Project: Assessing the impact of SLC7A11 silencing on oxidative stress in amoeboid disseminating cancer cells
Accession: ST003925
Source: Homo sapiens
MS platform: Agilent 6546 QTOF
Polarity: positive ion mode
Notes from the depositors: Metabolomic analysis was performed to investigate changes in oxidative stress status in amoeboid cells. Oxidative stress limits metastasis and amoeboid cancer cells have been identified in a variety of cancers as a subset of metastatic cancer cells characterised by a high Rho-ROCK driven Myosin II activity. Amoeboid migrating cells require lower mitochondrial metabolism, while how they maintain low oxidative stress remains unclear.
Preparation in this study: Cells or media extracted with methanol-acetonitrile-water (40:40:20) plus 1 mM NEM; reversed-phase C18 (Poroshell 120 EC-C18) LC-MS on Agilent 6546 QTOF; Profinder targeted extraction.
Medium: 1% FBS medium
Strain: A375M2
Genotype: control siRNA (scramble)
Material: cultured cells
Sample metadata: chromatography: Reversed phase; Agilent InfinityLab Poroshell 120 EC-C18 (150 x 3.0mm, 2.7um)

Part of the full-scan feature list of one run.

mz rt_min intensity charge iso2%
296.121 7.49 8.1e3 - -
636.947 7.49 7.7e3 - -
376.147 7.49 6.9e3 - -
160.042 7.49 6.1e3 - -
498.931 7.49 6.0e3 - -
317.071 7.50 1.2e4 - -
330.129 7.50 1.2e4 - -
311.054 7.50 1.2e4 - -
482.965 7.50 1.1e4 - -
508.998 7.50 8.2e3 - -
231.061 7.50 7.3e3 - -
322.136 7.52 9.7e3 - -
497.166 7.52 8.2e3 - -
352.110 7.52 7.3e3 - -
253.115 7.55 2.6e4 1 -
209.127 7.55 1.9e4 - -
199.143 7.55 5.9e3 - -
160.075 7.59 2.3e4 1 -
183.112 7.59 1.0e4 - -
448.984 7.59 8.9e3 - -
206.047 7.59 5.3e3 - -
122.096 7.60 2.6e4 - -
491.122 7.60 2.1e4 1 -
200.139 7.60 9.5e3 - -
254.185 7.60 5.9e3 - -
153.995 7.60 5.4e3 - -
273.030 7.62 1.3e4 - -
243.133 7.62 6.7e3 - -
134.099 7.62 5.7e3 - -
122.081 7.62 5.6e3 - -
239.966 7.64 1.1e4 - -
295.100 7.64 8.2e3 - -
286.175 7.64 8.0e3 - -
295.125 7.65 2.2e4 1 -
273.144 7.65 8.4e3 - -
227.137 7.65 6.0e3 - -
200.091 7.67 1.2e4 - -
121.050 7.67 5.7e3 - -
298.869 7.69 1.8e4 - -
169.096 7.69 1.3e4 - -
109.943 7.69 9.7e3 - -
180.929 7.70 2.0e4 1 -
140.950 7.70 1.3e4 - -
302.891 7.70 1.1e4 - -
126.936 7.70 9.8e3 - -
258.881 7.70 8.8e3 - -
136.931 7.70 7.9e3 - -
146.972 7.70 7.5e3 - -
304.886 7.70 6.4e3 - -
397.207 7.70 5.5e3 1 -
626.769 7.72 7.2e3 - -
240.169 7.72 6.9e3 - -
117.931 7.74 1.3e4 - -
102.943 7.74 7.5e3 - -
127.072 7.74 6.3e3 - -
196.916 7.75 1.3e4 - -
233.891 7.75 5.6e3 - -
218.054 7.77 9.5e3 - -
236.909 7.77 6.4e3 - -
118.947 7.79 6.7e3 - -
174.877 7.79 5.6e3 - -
325.186 7.80 1.2e4 1 -
282.892 7.80 8.0e3 - -
278.906 7.80 7.3e3 - -
379.233 7.80 5.4e3 - -
264.144 7.84 2.8e4 1 -
374.904 7.84 1.5e4 - -
410.818 7.84 6.8e3 - -
477.008 7.85 8.1e3 - -
198.073 7.85 7.4e3 - -
630.991 7.85 7.2e3 - -
218.910 7.85 6.5e3 - -
572.858 7.87 5.9e3 - -
455.028 7.89 1.9e4 1 -
503.209 7.89 9.1e3 1 -
304.095 7.89 6.8e3 - -
279.073 7.89 6.5e3 - -
109.004 7.89 6.3e3 - -
142.086 7.90 2.4e4 - -
167.081 7.90 2.1e4 - -
285.081 7.90 1.9e4 1 -
169.133 7.90 1.7e4 - -
165.030 7.90 1.1e4 - -
374.915 7.90 1.0e4 - -
396.896 7.90 9.7e3 - -
369.111 7.90 8.9e3 1 -
101.038 7.90 8.8e3 - -
577.939 7.90 7.5e3 - -
153.102 7.90 7.4e3 - -
117.057 7.90 7.3e3 - -
106.073 7.90 6.4e3 - -
279.065 7.90 6.0e3 - -
234.060 7.90 5.9e3 - -
366.008 7.90 5.8e3 - -
380.999 7.90 5.8e3 - -
188.067 7.92 2.7e4 1 -
401.977 7.92 1.9e4 1 -
210.049 7.92 1.8e4 - -
204.033 7.92 1.4e4 - -
364.018 7.92 1.1e4 1 -
485.357 7.92 1.1e4 1 -
417.943 7.92 8.8e3 - -
423.960 7.92 7.2e3 - -
144.065 7.92 5.5e3 - -
386.000 7.92 5.4e3 - -
468.280 7.94 1.6e4 - -
106.064 7.94 6.3e3 - -
465.163 7.94 5.6e3 - -
313.222 7.95 1.0e4 - -
396.885 7.95 7.5e3 - -
148.075 7.95 6.8e3 - -
449.222 7.95 6.1e3 - -
593.904 7.95 6.0e3 - -
632.793 7.95 5.8e3 - -
578.364 7.97 1.9e4 1 -
132.052 7.97 1.4e4 - -
331.164 7.97 7.5e3 - -
104.049 7.97 7.1e3 - -
245.185 7.97 7.1e3 - -
471.205 7.97 6.8e3 - -
555.959 7.97 6.2e3 - -
599.921 7.97 6.2e3 - -
105.051 7.99 1.7e4 1 -
104.063 7.99 1.3e4 - -
418.878 7.99 7.8e3 - -
261.090 7.99 7.6e3 - -
423.143 8.00 1.3e4 - -
160.096 8.00 7.6e3 - -
407.165 8.00 5.6e3 - -
124.075 8.02 2.4e4 - -
483.191 8.02 1.9e4 1 -
609.991 8.02 1.6e4 1 -
471.974 8.02 1.3e4 - -
653.137 8.02 1.2e4 - -
256.153 8.02 1.0e4 - -
675.117 8.02 1.0e4 1 -
653.953 8.02 9.6e3 - -
116.034 8.02 9.0e3 - -
418.063 8.02 6.7e3 - -
245.107 8.02 6.2e3 - -
200.058 8.02 6.1e3 - -
616.004 8.02 5.9e3 - -
153.052 8.02 5.4e3 - -
456.009 8.04 2.7e4 1 -
174.148 8.04 1.9e4 - -
128.002 8.04 1.7e4 - -
224.089 8.04 1.4e4 - -
418.052 8.04 1.2e4 - -
440.041 8.04 1.1e4 - -
100.075 8.04 1.1e4 - -
357.975 8.04 9.5e3 - -
647.937 8.04 9.5e3 - -
420.040 8.04 8.4e3 - -
277.124 8.04 6.0e3 - -
631.970 8.05 1.2e4 - -
418.050 8.05 1.1e4 - -
462.024 8.05 8.6e3 - -
477.991 8.05 8.5e3 - -
343.987 8.07 9.4e3 - -
254.186 8.07 7.6e3 - -
150.022 8.07 6.4e3 - -
211.143 8.09 2.3e4 - -
490.159 8.09 1.3e4 - -
231.083 8.09 9.7e3 - -
136.075 8.09 8.6e3 - -
153.981 8.09 6.8e3 - -
197.128 8.09 5.8e3 - -
465.127 8.09 5.8e3 - -
631.081 8.10 1.9e4 - -
823.010 8.10 1.8e4 1 -
477.101 8.10 1.7e4 - -
653.063 8.10 1.5e4 - -
669.026 8.10 1.4e4 - -
807.043 8.10 7.9e3 - -
213.535 8.12 9.8e3 - -
1319.374 8.14 1.3e4 - -
433.485 8.14 1.3e4 - -
905.215 8.14 1.1e4 - -
433.720 8.14 6.3e3 - -
433.981 8.14 5.9e3 - -
1188.784 8.14 5.7e3 2 -
313.084 8.15 2.3e4 1 -
485.356 8.15 2.1e4 1 -
1474.362 8.15 1.7e4 - -
869.268 8.15 1.6e4 - -
239.084 8.15 1.6e4 1 -
267.090 8.15 1.5e4 - -
433.410 8.15 1.5e4 3 -
302.195 8.15 1.1e4 - -
259.037 8.15 7.8e3 - -
102.091 8.15 7.6e3 - -
128.077 8.15 7.6e3 - -
145.060 8.15 7.3e3 - -
107.060 8.15 7.1e3 - -
433.667 8.15 6.3e3 3 -
433.690 8.15 6.0e3 - -
1387.374 8.15 5.7e3 - -
1316.867 8.15 5.6e3 1 -
188.037 8.15 5.5e3 - -
1308.380 8.15 5.4e3 2 -
